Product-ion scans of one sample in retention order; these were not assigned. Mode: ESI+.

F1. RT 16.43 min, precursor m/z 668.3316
218.0844=0.60; 245.9979=0.49; 254.9282=0.34; 363.9567=0.39; 374.8968=0.33; 384.0217=0.25; 393.0211=0.35; 432.1550=0.66; 436.2245=0.29; 448.1782=1.00; 452.1776=0.24; 454.1168=0.84; 459.1626=0.79; 462.9905=0.20; 469.1794=0.39; 477.1161=0.28; 493.1794=0.21; 562.5530=0.21; 577.6154=0.19; 586.2527=0.73; 586.4709=0.20; 622.5842=0.31; 623.1500=0.60; 623.4952=0.58; 624.5959=0.62; 638.3340=0.20; 648.6477=0.37; 649.3034=0.57

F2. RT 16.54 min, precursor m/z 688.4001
260.0220=0.05; 308.9906=0.06; 395.2093=0.05; 420.9282=0.08; 422.0816=0.07; 422.3412=0.05; 424.1376=1.00; 425.1257=0.50; 437.0531=0.09; 440.0844=0.05; 451.1459=0.09; 451.7417=0.05; 453.1210=0.15; 462.0615=0.08; 466.0044=0.15; 467.1369=0.17; 487.1783=0.07; 610.3347=0.08; 620.4910=0.05; 626.3376=0.06; 643.4596=0.08; 654.4907=0.11; 656.2881=0.12; 658.5482=0.16; 668.3688=0.11; 669.2089=0.05; 670.2819=0.35; 672.3127=0.06

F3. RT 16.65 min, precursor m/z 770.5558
261.9905=0.06; 342.8189=0.07; 366.8799=0.07; 375.2406=0.05; 422.0836=0.79; 423.0953=0.11; 424.1203=1.00; 425.1440=0.46; 452.1299=0.43; 452.9825=0.11; 453.3732=0.10; 463.1158=0.05; 501.0797=0.09; 535.0753=0.05; 536.4302=0.05; 551.1871=0.04; 562.0948=0.15; 575.3971=0.05; 670.3219=0.06; 687.6848=0.09; 687.9763=0.08; 688.3770=0.13; 689.1683=0.06; 712.5671=0.15; 713.3405=0.07; 727.5117=0.07; 738.4551=0.05; 768.4918=0.07

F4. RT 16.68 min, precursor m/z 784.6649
287.9509=0.04; 422.1553=0.15; 423.0179=0.03; 423.2012=0.02; 434.1678=0.03; 438.1797=0.24; 439.1204=0.12; 448.0197=0.06; 466.0811=1.00; 467.1555=0.26; 468.1854=0.02; 480.2261=0.03; 505.3658=0.02; 551.2801=0.02; 702.0873=0.03; 702.4631=0.02; 715.5912=0.04

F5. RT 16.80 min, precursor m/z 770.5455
274.1786=0.21; 324.9280=0.20; 332.9911=0.25; 342.0842=0.18; 422.1613=1.00; 425.0136=0.31; 451.0518=0.31; 459.4331=0.31; 489.3031=0.28; 491.1778=0.18; 515.1783=0.30; 521.2900=0.19; 530.2405=0.40; 562.1472=0.18; 594.2719=0.23; 621.1559=0.27; 686.3030=0.23; 688.2748=0.42; 702.4583=0.20; 712.3699=0.49; 713.3034=0.31; 714.4733=0.47; 715.3563=0.22; 736.1472=0.17; 736.5865=0.23; 738.3054=0.24; 751.4280=0.46; 768.4307=0.50

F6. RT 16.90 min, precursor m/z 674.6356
246.0576=0.03; 308.9595=0.03; 383.8437=0.03; 408.1782=0.02; 436.1850=0.05; 437.0980=0.10; 437.9597=0.05; 440.1906=0.03; 450.1107=0.07; 451.2711=0.02; 466.1145=0.02; 467.1928=0.03; 593.1948=0.04; 644.3403=0.03; 655.3417=0.04; 656.4037=1.00; 657.3596=0.41; 658.3641=0.09

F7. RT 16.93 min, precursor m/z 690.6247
335.0534=0.12; 407.8715=0.16; 408.1060=0.09; 409.1714=0.17; 439.0533=0.12; 448.9906=0.09; 450.3029=0.12; 450.8666=0.09; 454.1612=0.09; 464.0252=0.21; 466.1403=0.54; 466.3467=0.11; 467.0789=0.61; 468.1369=0.16; 527.3422=0.09; 542.2717=0.10; 545.7719=0.15; 571.2087=0.13; 571.4034=0.12; 607.3626=0.09; 608.3232=0.23; 654.3342=0.09; 656.4289=1.00; 657.4960=0.27; 671.5189=0.21; 672.3470=0.12; 673.4244=0.13; 674.3088=0.26

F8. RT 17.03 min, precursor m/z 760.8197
220.1157=0.05; 260.0744=0.03; 285.9902=0.23; 304.0503=0.47; 305.1693=0.05; 321.9506=0.13; 322.0745=0.05; 322.9529=0.05; 332.0297=0.26; 332.7408=0.08; 333.1231=0.03; 349.9632=0.45; 352.3086=0.05; 377.1148=0.16; 542.2715=0.12; 543.2289=0.17; 575.3022=0.03; 673.3029=0.04; 727.2256=0.06; 732.0535=0.06; 732.4761=1.00; 733.2052=0.08; 733.5444=0.24; 734.4791=0.05; 742.2096=0.04; 743.2777=0.07; 743.5522=0.09; 744.6077=0.04

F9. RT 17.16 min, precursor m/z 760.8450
217.1470=0.05; 220.0622=0.13; 258.1479=0.04; 260.0817=0.04; 261.0364=0.12; 266.9281=0.03; 267.8656=0.07; 269.1655=0.09; 286.0981=0.16; 304.0303=0.39; 321.9999=0.30; 331.9938=0.23; 349.9524=1.00; 350.9869=0.10; 377.1579=0.27; 378.1509=0.10; 524.2439=0.04; 542.2876=0.17; 575.3919=0.06; 576.3086=0.04; 672.1780=0.07; 705.1792=0.04; 712.6157=0.04; 726.5224=0.07; 732.4368=0.49; 733.3909=0.29; 734.3474=0.11; 759.3044=0.04

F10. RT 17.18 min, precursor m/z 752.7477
246.1468=0.08; 248.0843=0.05; 264.9906=0.07; 279.1466=0.09; 328.0216=0.06; 392.1468=0.05; 435.9597=0.08; 490.1798=0.06; 496.2270=0.13; 500.1157=0.06; 503.1790=0.06; 509.2413=0.05; 516.4259=0.27; 517.5797=0.13; 534.2792=0.12; 588.8030=0.06; 632.3942=0.12; 694.4616=0.07; 706.4649=0.07; 710.2245=0.06; 711.1872=0.05; 717.5079=0.10; 733.3343=0.18; 733.6687=0.06; 734.5991=1.00; 735.5872=0.43; 736.4162=0.16; 751.2408=0.07

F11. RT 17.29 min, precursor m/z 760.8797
220.8969=0.08; 249.9728=0.20; 286.0322=0.14; 289.9935=0.18; 303.7048=0.07; 304.1455=0.18; 305.0156=0.14; 309.1469=0.09; 321.9543=0.36; 323.0453=0.06; 332.0430=0.09; 332.9281=0.06; 334.8969=0.08; 349.9891=1.00; 350.9418=0.25; 376.9916=0.19; 377.1371=0.12; 377.9863=0.11; 526.2417=0.06; 542.0219=0.10; 700.5879=0.06; 702.4282=0.11; 726.4746=0.10; 732.4778=0.88; 733.3842=0.29; 733.5751=0.06; 743.5263=0.12; 744.4030=0.08

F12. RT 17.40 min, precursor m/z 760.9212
220.1469=0.10; 262.0162=0.06; 268.9906=0.12; 285.9948=0.07; 304.0598=0.12; 304.9386=0.17; 317.1151=0.08; 321.9916=0.59; 322.9920=0.08; 331.9991=0.24; 332.8763=0.13; 337.2517=0.07; 349.9801=1.00; 350.9286=0.13; 393.0830=0.08; 510.0843=0.09; 542.3157=0.12; 543.1464=0.11; 575.5242=0.07; 576.3655=0.06; 577.3134=0.06; 660.4280=0.17; 666.3395=0.10; 713.1788=0.07; 715.8464=0.13; 732.4427=0.41; 733.5034=0.25; 740.8990=0.13

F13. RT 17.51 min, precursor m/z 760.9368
285.8969=0.14; 292.8344=0.36; 304.1183=0.63; 305.0596=0.53; 307.8341=0.15; 321.9964=0.23; 331.9451=1.00; 349.9684=0.36; 350.1145=0.39; 351.2407=0.24; 377.1378=0.23; 384.9276=0.04; 410.9583=0.06; 463.0218=0.11; 497.2404=0.14; 503.7094=0.25; 525.2710=0.05; 575.3654=0.42; 576.4060=0.11; 578.3951=0.07; 700.4275=0.05; 714.3295=0.04; 729.5511=0.06; 732.6105=0.44; 733.4605=0.34; 742.0251=0.25; 742.3719=0.15; 743.2418=0.10

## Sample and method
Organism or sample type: Fungi
Acquired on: amaZon X
Preparation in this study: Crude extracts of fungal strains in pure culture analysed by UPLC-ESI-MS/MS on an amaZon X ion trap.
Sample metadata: method: UPLC-ESI-MS/MS, amaZon X; setting: root endosphere isolate; material: crude extract of pure fungal culture
Study: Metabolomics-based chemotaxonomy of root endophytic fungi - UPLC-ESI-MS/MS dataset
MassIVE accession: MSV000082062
